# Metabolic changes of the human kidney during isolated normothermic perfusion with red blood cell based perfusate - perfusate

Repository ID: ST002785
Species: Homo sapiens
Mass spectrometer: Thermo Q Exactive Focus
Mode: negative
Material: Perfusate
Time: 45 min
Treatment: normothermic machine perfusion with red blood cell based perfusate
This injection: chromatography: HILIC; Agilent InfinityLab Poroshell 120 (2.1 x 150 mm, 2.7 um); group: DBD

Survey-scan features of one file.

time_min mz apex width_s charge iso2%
4.74 163.061 3.5e4 38 - -
4.74 127.001 1.2e5 30 - -
4.76 235.120 5.9e4 273 - -
4.81 81.046 6.9e4 88 - -
4.82 216.853 1.3e5 122 - -
4.82 96.986 8.6e4 308 - -
4.89 102.028 4.4e4 35 - -
4.90 89.002 7.0e4 7 - -
4.90 92.011 3.8e4 4 - -
4.90 193.854 3.6e4 75 - -
4.92 147.066 1.5e5 78 - -
4.92 191.858 6.7e4 90 - -
4.92 330.069 4.2e4 46 - -
4.93 272.090 5.7e4 46 - -
4.94 89.001 7.3e4 6 - -
4.94 269.080 4.2e4 46 - -
4.94 137.024 3.5e4 22 - -
4.96 349.074 1.5e5 200 - -
4.96 268.076 6.4e4 46 - -
4.99 92.058 5.1e4 4 - -
4.99 89.046 9.3e4 3 - -
5.00 89.002 1.0e5 5 - -
5.02 183.934 5.2e4 64 - -
5.03 89.047 1.1e5 5 - -
5.06 221.104 2.0e5 312 - -
5.08 92.059 6.1e4 4 - -
5.09 143.035 8.3e4 61 - -
5.10 175.098 3.9e4 6 - -
5.11 192.078 5.0e4 229 - -
5.12 217.854 3.4e4 67 - -
5.15 255.098 3.7e4 53 - -
5.16 92.010 9.7e4 3 - -
5.18 115.040 1.3e5 62 - -
5.18 148.096 1.2e5 260 - -
5.18 333.131 4.2e4 18 - -
5.19 105.019 4.0e4 5 - -
5.20 89.046 2.0e5 8 - -
5.21 319.152 4.9e4 91 - -
5.21 92.010 5.2e4 3 - -
5.21 89.006 3.7e4 5 - -
